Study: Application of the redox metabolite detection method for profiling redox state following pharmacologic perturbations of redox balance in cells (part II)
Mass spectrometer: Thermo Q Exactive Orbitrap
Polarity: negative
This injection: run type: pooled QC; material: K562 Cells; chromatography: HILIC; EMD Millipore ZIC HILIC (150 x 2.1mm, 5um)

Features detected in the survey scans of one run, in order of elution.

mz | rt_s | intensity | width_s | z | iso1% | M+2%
473.010 | 123 | 3.5e4 | 9 | - | - | -
298.047 | 123 | 3.5e4 | 6 | - | - | -
344.027 | 123 | 3.4e4 | 6 | - | - | -
243.101 | 123 | 3.4e4 | 6 | - | - | -
229.109 | 123 | 3.2e4 | 13 | - | - | -
411.041 | 123 | 3.1e4 | 6 | - | - | -
477.012 | 123 | 3.0e4 | 6 | - | - | -
245.104 | 123 | 3.0e4 | 9 | - | - | -
265.164 | 123 | 2.9e4 | 6 | - | - | -
260.129 | 123 | 2.8e4 | 22 | - | - | -
226.181 | 123 | 2.8e4 | 13 | - | - | -
329.234 | 123 | 2.7e4 | 6 | - | - | -
239.093 | 123 | 2.7e4 | 6 | - | - | -
242.176 | 125 | 2.0e5 | 11 | 1 | 11 | -
117.021 | 125 | 8.2e4 | 22 | - | - | -
96.009 | 125 | 6.7e4 | 93 | - | - | -
162.067 | 125 | 6.2e4 | 17 | - | - | -
82.049 | 125 | 5.3e4 | 11 | - | - | -
108.020 | 125 | 5.3e4 | 9 | - | - | -
164.083 | 125 | 4.9e4 | 87 | - | - | -
140.035 | 125 | 4.4e4 | 33 | - | - | -
146.926 | 125 | 4.3e4 | 11 | - | - | -
165.067 | 125 | 4.3e4 | 11 | - | - | -
244.986 | 125 | 4.2e4 | 7 | - | - | -
188.094 | 125 | 4.0e4 | 9 | - | - | -
283.256 | 125 | 3.4e4 | 15 | - | - | -
221.082 | 125 | 3.3e4 | 17 | - | - | -
254.104 | 125 | 3.3e4 | 7 | - | - | -
148.088 | 125 | 3.2e4 | 13 | - | - | -
231.089 | 125 | 3.2e4 | 20 | - | - | -
313.079 | 125 | 3.1e4 | 4 | - | - | -
234.150 | 125 | 3.1e4 | 11 | - | - | -
430.146 | 125 | 3.0e4 | 7 | - | - | -
393.982 | 125 | 2.8e4 | 7 | - | - | -
258.008 | 126 | 3.6e4 | 7 | - | - | -
225.008 | 127 | 5.8e4 | 9 | - | - | -
201.078 | 127 | 4.9e4 | 11 | - | - | -
172.106 | 127 | 4.7e4 | 9 | - | - | -
223.134 | 127 | 4.0e4 | 9 | - | - | -
139.051 | 127 | 3.7e4 | 26 | - | - | -
214.074 | 127 | 3.5e4 | 13 | - | - | -
256.120 | 127 | 3.3e4 | 4 | - | - | -
260.115 | 127 | 2.8e4 | 15 | - | - | -
99.020 | 127 | 2.8e4 | 11 | - | - | -
136.040 | 127 | 2.7e4 | 9 | - | - | -
170.028 | 130 | 7.5e4 | 30 | - | - | -
166.062 | 130 | 5.8e4 | 44 | - | - | -
186.078 | 130 | 3.3e4 | 13 | - | - | -
225.150 | 130 | 3.3e4 | 7 | - | - | -
107.050 | 130 | 3.2e4 | 9 | - | - | -
229.145 | 130 | 3.1e4 | 9 | - | - | -
227.129 | 130 | 3.0e4 | 13 | - | - | -
316.891 | 130 | 3.0e4 | 9 | - | - | -
222.915 | 130 | 2.7e4 | 4 | - | - | -
255.114 | 132 | 1.4e5 | 6 | - | - | -
312.055 | 132 | 1.1e5 | 8 | - | - | -
135.045 | 132 | 5.5e4 | 48 | - | - | -
178.903 | 132 | 4.9e4 | 65 | - | - | -
224.083 | 132 | 4.6e4 | 34 | - | - | -
108.046 | 132 | 4.6e4 | 26 | - | - | -
215.094 | 132 | 4.5e4 | 17 | - | - | -
170.082 | 132 | 3.8e4 | 9 | - | - | -
203.094 | 132 | 3.7e4 | 15 | - | - | -
177.078 | 132 | 3.6e4 | 11 | - | - | -
223.109 | 132 | 3.3e4 | 6 | - | - | -
156.057 | 132 | 3.0e4 | 9 | - | - | -
239.105 | 132 | 2.9e4 | 7 | - | - | -
355.188 | 132 | 2.8e4 | 11 | - | - | -
240.126 | 132 | 2.6e4 | 9 | - | - | -
232.084 | 132 | 2.6e4 | 11 | - | - | -
241.085 | 132 | 2.6e4 | 7 | - | - | -
289.120 | 134 | 2.2e5 | 4 | 1 | 12 | -
207.012 | 134 | 7.7e4 | 9 | - | - | -
138.911 | 134 | 7.1e4 | 61 | - | - | -
196.025 | 134 | 6.3e4 | 20 | - | - | -
350.119 | 134 | 5.9e4 | 6 | - | - | -
245.130 | 134 | 5.6e4 | 7 | - | - | -
159.103 | 134 | 5.4e4 | 63 | - | - | -
160.063 | 134 | 5.3e4 | 28 | - | - | -
173.118 | 134 | 4.5e4 | 20 | - | - | -
165.997 | 134 | 4.4e4 | 20 | - | - | -
182.010 | 134 | 4.3e4 | 24 | - | - | -
208.073 | 134 | 3.5e4 | 28 | - | - | -
197.083 | 134 | 3.4e4 | 9 | - | - | -
93.019 | 134 | 3.3e4 | 11 | - | - | -
230.068 | 134 | 3.3e4 | 9 | - | - | -
138.056 | 134 | 3.2e4 | 11 | - | - | -
548.147 | 135 | 3.3e4 | 7 | - | - | -
194.906 | 136 | 1.2e5 | 61 | - | - | -
452.096 | 136 | 7.4e4 | 7 | - | - | -
135.030 | 136 | 7.1e4 | 87 | - | - | -
309.102 | 136 | 6.1e4 | 7 | 1 | 8 | -
201.114 | 136 | 5.7e4 | 80 | - | - | -
236.093 | 136 | 5.3e4 | 7 | - | - | -
103.004 | 136 | 4.3e4 | 63 | - | - | -
244.120 | 136 | 3.8e4 | 7 | - | - | -
203.058 | 136 | 3.7e4 | 15 | - | - | -
243.160 | 136 | 3.3e4 | 11 | - | - | -
244.084 | 136 | 3.0e4 | 17 | - | - | -
226.074 | 136 | 3.0e4 | 9 | - | - | -
258.100 | 136 | 2.9e4 | 7 | - | - | -
243.089 | 136 | 2.8e4 | 11 | - | - | -
245.104 | 136 | 2.7e4 | 7 | - | - | -
230.105 | 136 | 2.7e4 | 7 | - | - | -
161.036 | 138 | 1.2e5 | 13 | - | - | -
202.109 | 138 | 1.0e5 | 20 | - | - | -
127.985 | 138 | 9.3e4 | 11 | - | - | -
122.025 | 138 | 5.3e4 | 39 | - | - | -
142.051 | 138 | 3.7e4 | 17 | - | - | -
492.872 | 138 | 3.1e4 | 11 | - | - | -
224.094 | 138 | 3.0e4 | 11 | - | - | -
328.879 | 138 | 2.8e4 | 7 | - | - | -
201.973 | 140 | 1.3e5 | 13 | - | - | -
141.983 | 140 | 6.8e4 | 11 | - | - | -
172.971 | 140 | 3.1e4 | 11 | - | - | -
168.013 | 143 | 1.1e5 | 15 | - | - | -
107.934 | 143 | 5.3e4 | 15 | - | - | -
136.041 | 143 | 3.2e4 | 11 | - | - | -
316.891 | 143 | 3.2e4 | 9 | - | - | -
265.164 | 143 | 2.8e4 | 9 | - | - | -
221.118 | 143 | 2.7e4 | 7 | - | - | -
90.971 | 145 | 1.1e5 | 96 | - | - | -
93.009 | 145 | 4.7e4 | 22 | - | - | -
111.056 | 145 | 3.7e4 | 11 | - | - | -
147.057 | 145 | 3.4e4 | 9 | - | - | -
240.089 | 145 | 3.1e4 | 7 | - | - | -
212.075 | 147 | 4.1e4 | 11 | - | - | -
108.020 | 147 | 4.1e4 | 20 | - | - | -
133.087 | 147 | 4.0e4 | 33 | - | - | -
137.025 | 147 | 3.9e4 | 17 | - | - | -
113.061 | 147 | 3.8e4 | 31 | - | - | -
167.046 | 147 | 3.5e4 | 11 | - | - | -
150.031 | 147 | 3.3e4 | 9 | - | - | -
298.047 | 148 | 2.9e4 | 17 | - | - | -
172.992 | 149 | 1.0e5 | 9 | - | - | -
145.052 | 149 | 5.6e4 | 17 | - | - | -
149.036 | 149 | 3.9e4 | 33 | - | - | -
100.004 | 149 | 3.8e4 | 22 | - | - | -
113.024 | 149 | 3.8e4 | 13 | - | - | -
90.010 | 149 | 3.7e4 | 31 | - | - | -
804.581 | 149 | 3.6e4 | 9 | - | - | -
819.564 | 149 | 3.4e4 | 9 | - | - | -
212.094 | 149 | 3.2e4 | 15 | - | - | -
125.024 | 149 | 3.2e4 | 13 | - | - | -
145.087 | 149 | 3.1e4 | 15 | - | - | -
239.069 | 149 | 3.0e4 | 9 | - | - | -
195.067 | 149 | 3.0e4 | 9 | - | - | -
188.094 | 149 | 2.9e4 | 9 | - | - | -
244.084 | 149 | 2.8e4 | 13 | - | - | -
127.040 | 149 | 2.7e4 | 11 | - | - | -
146.036 | 151 | 3.9e4 | 22 | - | - | -
242.221 | 151 | 3.6e4 | 15 | - | - | -
396.962 | 151 | 2.7e4 | 7 | - | - | -
225.150 | 153 | 2.7e4 | 26 | - | - | -
165.067 | 154 | 4.6e4 | 17 | - | - | -
513.155 | 154 | 4.2e4 | 14 | - | - | -
244.875 | 154 | 3.9e4 | 8 | - | - | -
115.004 | 154 | 3.7e4 | 15 | - | - | -
107.991 | 154 | 3.3e4 | 13 | - | - | -
221.183 | 154 | 2.8e4 | 7 | - | - | -
147.030 | 156 | 6.0e4 | 65 | - | - | -
135.068 | 156 | 4.7e4 | 46 | - | - | -
172.143 | 156 | 4.5e4 | 52 | - | - | -
216.125 | 156 | 3.9e4 | 37 | - | - | -
171.988 | 156 | 3.8e4 | 24 | - | - | -
213.078 | 156 | 3.6e4 | 24 | - | - | -
93.019 | 156 | 3.5e4 | 46 | - | - | -
170.082 | 156 | 3.4e4 | 11 | - | - | -
147.057 | 156 | 3.2e4 | 13 | - | - | -
316.891 | 156 | 2.9e4 | 7 | - | - | -
107.050 | 156 | 2.9e4 | 9 | - | - | -
229.073 | 156 | 2.8e4 | 13 | - | - | -
192.078 | 156 | 2.8e4 | 22 | - | - | -
149.072 | 156 | 2.7e4 | 9 | - | - | -
88.040 | 156 | 2.6e4 | 13 | - | - | -
211.134 | 158 | 5.7e4 | 9 | - | - | -
170.047 | 158 | 4.6e4 | 28 | - | - | -
82.049 | 158 | 3.5e4 | 20 | - | - | -
295.228 | 158 | 3.1e4 | 26 | - | - | -
148.088 | 158 | 3.0e4 | 9 | - | - | -
263.970 | 158 | 2.7e4 | 15 | - | - | -
227.165 | 158 | 2.7e4 | 7 | - | - | -
224.878 | 158 | 2.7e4 | 11 | - | - | -
245.104 | 158 | 2.7e4 | 7 | - | - | -
371.060 | 160 | 2.0e5 | 13 | 1 | 29 | 3
224.931 | 160 | 5.4e4 | 48 | - | - | -
200.174 | 160 | 5.3e4 | 57 | - | - | -
140.035 | 160 | 4.4e4 | 13 | - | - | -
249.171 | 160 | 3.9e4 | 31 | - | - | -
147.068 | 160 | 3.6e4 | 24 | - | - | -
127.927 | 160 | 3.6e4 | 15 | - | - | -
157.919 | 160 | 3.4e4 | 22 | - | - | -
112.999 | 160 | 3.3e4 | 22 | - | - | -
226.073 | 160 | 3.1e4 | 11 | - | - | -
434.911 | 160 | 3.1e4 | 7 | - | - | -
256.120 | 160 | 3.0e4 | 7 | - | - | -
267.100 | 160 | 2.9e4 | 7 | - | - | -
258.100 | 160 | 2.7e4 | 7 | - | - | -
381.204 | 160 | 2.7e4 | 20 | - | - | -
154.062 | 160 | 2.6e4 | 17 | - | - | -
281.116 | 160 | 2.6e4 | 15 | - | - | -
261.937 | 162 | 2.0e5 | 10 | - | - | -
184.938 | 162 | 7.6e4 | 83 | - | - | -
152.035 | 162 | 6.9e4 | 96 | - | - | -
145.052 | 162 | 6.3e4 | 9 | - | - | -
190.062 | 162 | 5.2e4 | 48 | - | - | -
126.056 | 162 | 5.1e4 | 63 | - | - | -
272.019 | 162 | 4.9e4 | 48 | - | - | -
131.071 | 162 | 4.6e4 | 28 | - | - | -
160.052 | 162 | 4.1e4 | 11 | - | - | -
204.078 | 162 | 3.9e4 | 9 | - | - | -
221.082 | 162 | 3.9e4 | 11 | - | - | -
849.611 | 162 | 3.8e4 | 11 | - | - | -
243.089 | 162 | 3.8e4 | 7 | - | - | -
139.051 | 162 | 3.5e4 | 33 | - | - | -
94.030 | 162 | 3.2e4 | 20 | - | - | -
169.062 | 162 | 2.9e4 | 17 | - | - | -
229.109 | 162 | 2.8e4 | 20 | - | - | -
204.913 | 164 | 1.5e5 | 85 | - | - | -
126.012 | 164 | 7.0e4 | 9 | - | - | -
158.082 | 164 | 6.3e4 | 20 | - | - | -
220.065 | 164 | 4.3e4 | 8 | - | - | -
250.037 | 164 | 3.9e4 | 30 | - | - | -
277.145 | 164 | 3.4e4 | 24 | - | - | -
233.104 | 164 | 3.2e4 | 11 | - | - | -
426.938 | 164 | 2.9e4 | 11 | - | - | -
135.020 | 164 | 2.8e4 | 9 | - | - | -
236.174 | 164 | 2.7e4 | 24 | - | - | -
230.105 | 164 | 2.7e4 | 4 | - | - | -
224.978 | 167 | 4.9e4 | 22 | - | - | -
112.004 | 167 | 4.6e4 | 39 | - | - | -
330.895 | 167 | 3.9e4 | 6 | - | - | -
111.056 | 167 | 3.2e4 | 9 | - | - | -
296.083 | 167 | 3.1e4 | 10 | - | - | -
268.120 | 167 | 3.0e4 | 7 | - | - | -
390.922 | 167 | 2.9e4 | 7 | - | - | -
231.089 | 167 | 2.8e4 | 15 | - | - | -
234.158 | 167 | 2.7e4 | 11 | - | - | -
327.191 | 167 | 2.7e4 | 7 | - | - | -
225.150 | 167 | 2.7e4 | 9 | - | - | -
116.960 | 169 | 9.5e4 | 100 | - | - | -
324.949 | 169 | 5.7e4 | 45 | - | - | -
122.025 | 169 | 5.1e4 | 39 | - | - | -
153.092 | 169 | 4.5e4 | 48 | - | - | -
212.075 | 169 | 4.1e4 | 20 | - | - | -
176.083 | 169 | 3.9e4 | 39 | - | - | -
225.186 | 169 | 3.7e4 | 20 | - | - | -
229.073 | 169 | 3.5e4 | 17 | - | - | -
156.067 | 169 | 3.2e4 | 26 | - | - | -
223.134 | 169 | 3.2e4 | 17 | - | - | -
88.040 | 169 | 3.1e4 | 11 | - | - | -
244.121 | 169 | 3.0e4 | 7 | - | - | -
309.102 | 169 | 2.9e4 | 9 | - | - | -
169.052 | 169 | 2.9e4 | 11 | - | - | -
464.992 | 169 | 2.6e4 | 15 | - | - | -
146.966 | 171 | 8.2e4 | 70 | - | - | -
100.004 | 171 | 4.7e4 | 28 | - | - | -
115.004 | 171 | 3.9e4 | 20 | - | - | -
172.106 | 171 | 3.7e4 | 20 | - | - | -
82.049 | 171 | 3.2e4 | 9 | - | - | -
227.129 | 171 | 3.0e4 | 11 | - | - | -
212.094 | 171 | 2.9e4 | 24 | - | - | -
291.160 | 171 | 2.7e4 | 7 | - | - | -
190.055 | 173 | 1.6e5 | 13 | - | - | -
468.954 | 173 | 6.0e4 | 41 | - | - | -
127.077 | 173 | 4.9e4 | 37 | - | - | -
170.996 | 173 | 4.8e4 | 24 | - | - | -
188.093 | 173 | 4.5e4 | 22 | - | - | -
203.094 | 173 | 4.3e4 | 28 | - | - | -
137.072 | 173 | 4.1e4 | 11 | - | - | -
141.938 | 173 | 4.1e4 | 20 | - | - | -
134.061 | 173 | 3.8e4 | 11 | - | - | -
163.052 | 173 | 3.8e4 | 22 | - | - | -
794.559 | 173 | 3.8e4 | 13 | - | - | -
217.073 | 173 | 3.7e4 | 26 | - | - | -
133.052 | 173 | 3.4e4 | 9 | - | - | -
93.009 | 173 | 3.3e4 | 9 | - | - | -
239.068 | 173 | 3.0e4 | 7 | - | - | -
256.121 | 173 | 2.8e4 | 7 | - | - | -
397.948 | 173 | 2.8e4 | 9 | - | - | -
226.182 | 173 | 2.6e4 | 7 | - | - | -
244.906 | 175 | 9.0e4 | 75 | - | - | -
145.052 | 175 | 7.2e4 | 15 | - | - | -
306.965 | 175 | 5.5e4 | 47 | - | - | -
261.150 | 175 | 5.1e4 | 5 | - | - | -
196.025 | 175 | 4.9e4 | 61 | - | - | -
107.991 | 175 | 4.4e4 | 17 | - | - | -
219.969 | 175 | 4.3e4 | 15 | - | - | -
86.025 | 175 | 4.3e4 | 11 | - | - | -
155.072 | 175 | 4.0e4 | 59 | - | - | -
171.988 | 175 | 4.0e4 | 28 | - | - | -
112.999 | 175 | 3.8e4 | 15 | - | - | -
157.919 | 175 | 3.8e4 | 13 | - | - | -
103.040 | 175 | 3.7e4 | 20 | - | - | -
350.871 | 175 | 3.2e4 | 13 | - | - | -
263.970 | 175 | 3.2e4 | 7 | - | - | -
186.934 | 175 | 3.1e4 | 13 | - | - | -
143.035 | 175 | 3.0e4 | 9 | - | - | -
430.913 | 175 | 2.9e4 | 11 | - | - | -
241.109 | 175 | 2.7e4 | 11 | - | - | -
250.948 | 175 | 2.7e4 | 22 | - | - | -
241.121 | 175 | 2.6e4 | 7 | - | - | -
206.047 | 177 | 1.3e5 | 89 | - | - | -
165.997 | 177 | 4.9e4 | 57 | - | - | -
763.566 | 177 | 4.4e4 | 26 | - | - | -
149.097 | 177 | 4.0e4 | 39 | - | - | -
182.010 | 177 | 4.0e4 | 13 | - | - | -
120.009 | 177 | 3.9e4 | 26 | - | - | -
99.045 | 177 | 3.8e4 | 22 | - | - | -
118.927 | 177 | 3.8e4 | 9 | - | - | -
283.256 | 177 | 3.7e4 | 6 | - | - | -
152.047 | 177 | 3.3e4 | 9 | - | - | -
164.047 | 177 | 3.1e4 | 33 | - | - | -
431.031 | 177 | 2.9e4 | 6 | - | - | -
224.878 | 177 | 2.8e4 | 12 | - | - | -
138.944 | 177 | 2.7e4 | 28 | - | - | -
355.188 | 177 | 2.7e4 | 6 | - | - | -
161.990 | 180 | 1.5e5 | 82 | - | - | -
116.934 | 180 | 1.3e5 | 43 | - | - | -
105.936 | 180 | 1.2e5 | 28 | - | - | -
223.985 | 180 | 1.1e5 | 33 | - | - | -
312.012 | 180 | 7.7e4 | 71 | - | - | -
342.097 | 180 | 6.0e4 | 9 | - | - | -
125.036 | 180 | 5.8e4 | 43 | - | - | -
146.926 | 180 | 5.4e4 | 11 | - | - | -
140.036 | 180 | 4.7e4 | 17 | - | - | -
183.103 | 180 | 4.6e4 | 26 | - | - | -
137.025 | 180 | 4.3e4 | 26 | - | - | -
122.033 | 180 | 3.9e4 | 17 | - | - | -
93.020 | 180 | 3.4e4 | 9 | - | - | -
216.089 | 180 | 3.3e4 | 22 | - | - | -
212.002 | 180 | 3.2e4 | 11 | - | - | -
149.994 | 180 | 3.2e4 | 13 | - | - | -
108.046 | 180 | 3.1e4 | 11 | - | - | -
255.100 | 180 | 2.8e4 | 6 | - | - | -
226.182 | 180 | 2.7e4 | 6 | - | - | -
121.041 | 182 | 1.4e5 | 13 | - | - | -
113.036 | 182 | 4.6e4 | 52 | - | - | -
187.062 | 182 | 4.2e4 | 30 | - | - | -
254.221 | 182 | 3.2e4 | 17 | - | - | -
224.166 | 182 | 2.9e4 | 9 | - | - | -
172.971 | 182 | 2.8e4 | 13 | - | - | -
241.181 | 182 | 2.8e4 | 6 | - | - | -
334.897 | 184 | 5.6e4 | 36 | - | - | -
144.976 | 184 | 4.8e4 | 76 | - | - | -
160.063 | 184 | 4.3e4 | 28 | - | - | -
111.056 | 184 | 3.5e4 | 9 | - | - | -
170.082 | 184 | 3.4e4 | 11 | - | - | -
88.040 | 184 | 3.4e4 | 17 | - | - | -
400.869 | 184 | 3.2e4 | 17 | - | - | -
268.925 | 184 | 3.1e4 | 7 | - | - | -
224.094 | 184 | 3.1e4 | 7 | - | - | -
239.105 | 184 | 3.0e4 | 7 | - | - | -
244.986 | 184 | 3.0e4 | 17 | - | - | -
180.958 | 184 | 2.9e4 | 9 | - | - | -
97.041 | 186 | 4.6e4 | 39 | - | - | -
211.134 | 186 | 3.8e4 | 20 | - | - | -
165.078 | 186 | 3.5e4 | 11 | - | - | -
219.969 | 186 | 3.4e4 | 15 | - | - | -
117.056 | 188 | 9.1e4 | 33 | - | - | -
206.950 | 188 | 7.4e4 | 78 | - | - | -
215.094 | 188 | 6.8e4 | 57 | - | - | -
163.113 | 188 | 5.0e4 | 57 | - | - | -
480.995 | 188 | 4.9e4 | 9 | - | - | -
381.970 | 188 | 4.8e4 | 13 | - | - | -
138.911 | 188 | 3.3e4 | 9 | - | - | -
229.145 | 188 | 2.9e4 | 7 | - | - | -
288.109 | 188 | 2.8e4 | 15 | - | - | -
375.032 | 191 | 1.5e5 | 14 | - | - | -
294.904 | 191 | 9.6e4 | 57 | - | - | -
176.021 | 191 | 9.0e4 | 11 | - | - | -
415.024 | 191 | 7.7e4 | 10 | - | - | -
284.957 | 191 | 7.3e4 | 63 | - | - | -
376.035 | 191 | 6.3e4 | 5 | - | - | -
310.878 | 191 | 6.0e4 | 46 | - | - | -
222.915 | 191 | 5.7e4 | 12 | - | - | -
290.029 | 191 | 4.4e4 | 52 | - | - | -
135.068 | 191 | 4.3e4 | 17 | - | - | -
112.004 | 191 | 4.1e4 | 9 | - | - | -
223.134 | 191 | 3.7e4 | 20 | - | - | -
350.871 | 191 | 3.5e4 | 20 | - | - | -
242.221 | 191 | 3.4e4 | 37 | - | - | -
127.040 | 191 | 3.1e4 | 9 | - | - | -
176.039 | 193 | 1.0e5 | 15 | - | - | -
248.974 | 193 | 8.9e4 | 9 | - | - | -
377.984 | 193 | 4.9e4 | 35 | - | - | -
166.062 | 193 | 4.6e4 | 9 | - | - | -
213.078 | 193 | 4.4e4 | 13 | - | - | -
290.903 | 193 | 3.4e4 | 52 | - | - | -
269.212 | 193 | 3.4e4 | 28 | - | - | -
216.933 | 193 | 2.9e4 | 13 | - | - | -
330.895 | 193 | 2.8e4 | 26 | - | - | -
258.100 | 193 | 2.8e4 | 7 | - | - | -
153.031 | 193 | 2.7e4 | 15 | - | - | -
328.926 | 194 | 3.1e4 | 15 | - | - | -
140.978 | 195 | 9.0e4 | 85 | - | - | -
152.971 | 195 | 7.3e4 | 24 | - | - | -
117.021 | 195 | 6.7e4 | 17 | - | - | -
156.943 | 195 | 6.4e4 | 72 | - | - | -
480.892 | 195 | 5.7e4 | 15 | 1 | 12 | -
